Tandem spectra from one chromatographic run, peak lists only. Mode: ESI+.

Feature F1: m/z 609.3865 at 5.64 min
59.069 | 3.1 / 167.070 | 14.6 / 167.088 | 2.6 / 207.097 | 4.3 / 343.082 | 9.2 / 413.343 | 2.0 / 415.209 | 54.5 / 431.318 | 6.2 / 431.351 | 100.0 / 431.378 | 9.3 / 609.382 | 95.2

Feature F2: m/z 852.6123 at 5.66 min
69.048 | 4.2 / 184.073 | 24.1 / 669.486 | 9.3 / 793.482 | 7.6 / 834.599 | 100.0

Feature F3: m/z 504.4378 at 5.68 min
151.078 | 3.8 / 165.089 | 12.0 / 166.086 | 4.0 / 167.067 | 8.0 / 189.093 | 4.3 / 417.398 | 12.7 / 427.356 | 25.6 / 428.381 | 25.7 / 444.388 | 85.0 / 445.373 | 65.4 / 487.418 | 20.5 / 504.438 | 100.0

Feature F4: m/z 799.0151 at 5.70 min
184.069 | 4.8 / 217.017 | 55.3 / 219.176 | 32.5 / 411.048 | 100.0 / 587.045 | 12.8 / 599.493 | 4.3 / 605.067 | 25.9

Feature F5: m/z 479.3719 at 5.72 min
111.113 | 10.9 / 116.972 | 5.6 / 125.061 | 8.6 / 127.077 | 24.2 / 153.054 | 13.8 / 153.088 | 8.5 / 155.070 | 33.9 / 173.082 | 29.4 / 195.036 | 12.0 / 363.327 | 19.7 / 363.354 | 3.3 / 419.355 | 31.7 / 420.347 | 3.5 / 433.383 | 10.7 / 479.376 | 100.0

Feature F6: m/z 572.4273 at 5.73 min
149.095 | 1.2 / 165.089 | 14.5 / 177.090 | 1.7 / 205.120 | 1.2 / 252.981 | 1.3 / 275.200 | 2.0 / 303.237 | 1.4 / 428.000 | 1.5 / 429.373 | 46.2 / 447.381 | 18.7 / 475.296 | 1.1 / 526.424 | 7.9 / 554.424 | 7.0 / 572.431 | 100.0

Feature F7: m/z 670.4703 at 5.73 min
105.072 | 19.4 / 223.103 | 3.4 / 354.143 | 2.2 / 369.348 | 4.6 / 413.323 | 10.2 / 429.371 | 3.7 / 533.368 | 3.4 / 533.386 | 5.4 / 547.359 | 2.1 / 653.439 | 100.0 / 653.501 | 2.5 / 670.469 | 59.0

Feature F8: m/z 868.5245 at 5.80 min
104.110 | 0.9 / 162.951 | 0.8 / 184.072 | 8.8 / 186.076 | 0.8 / 452.230 | 1.3 / 506.361 | 1.0 / 627.535 | 1.2 / 683.580 | 1.2 / 685.452 | 1.6 / 719.480 | 1.0 / 726.534 | 1.0 / 741.524 | 3.5 / 808.539 | 2.7 / 808.571 | 9.5 / 809.446 | 21.2 / 810.589 | 4.7 / 810.627 | 2.1 / 832.586 | 1.1 / 838.534 | 4.3 / 850.589 | 5.6 / 850.623 | 2.7 / 868.525 | 100.0

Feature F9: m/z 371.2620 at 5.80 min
55.063 | 4.2 / 57.078 | 3.2 / 116.968 | 35.4 / 118.984 | 6.1 / 134.977 | 6.5 / 136.935 | 3.3 / 147.068 | 2.6 / 159.016 | 3.5 / 162.947 | 37.5 / 180.962 | 3.8 / 182.848 | 9.5 / 184.081 | 5.7 / 184.854 | 7.6 / 195.036 | 87.6 / 222.020 | 8.4 / 264.274 | 9.1 / 329.008 | 31.3 / 353.039 | 7.9 / 355.062 | 7.9 / 362.260 | 51.2 / 371.266 | 100.0

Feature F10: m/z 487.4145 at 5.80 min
149.098 | 8.6 / 165.091 | 62.2 / 175.079 | 6.6 / 175.113 | 5.5 / 177.089 | 16.4 / 179.068 | 10.5 / 189.093 | 14.2 / 191.109 | 10.2 / 203.105 | 34.8 / 203.147 | 4.7 / 205.126 | 10.7 / 217.117 | 7.3 / 231.137 | 11.3 / 232.981 | 3.8 / 263.164 | 4.7 / 399.323 | 13.3 / 409.344 | 5.0 / 427.009 | 16.3 / 427.356 | 99.0 / 429.374 | 27.7 / 445.367 | 29.4 / 487.416 | 100.0

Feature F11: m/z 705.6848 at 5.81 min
125.000 | 3.4 / 184.074 | 100.0 / 185.076 | 39.3 / 186.077 | 17.5 / 687.568 | 4.4 / 703.346 | 4.0

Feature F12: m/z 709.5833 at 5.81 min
125.002 | 2.2 / 184.073 | 27.5 / 185.077 | 11.5 / 186.075 | 5.6 / 496.510 | 6.0 / 502.492 | 1.8 / 526.522 | 15.0 / 650.513 | 37.9 / 705.579 | 4.7 / 705.627 | 3.7 / 709.583 | 100.0

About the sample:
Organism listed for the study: Homo sapiens/Rattus norvegicus
Sample: method: QTOF positive mode
Dataset: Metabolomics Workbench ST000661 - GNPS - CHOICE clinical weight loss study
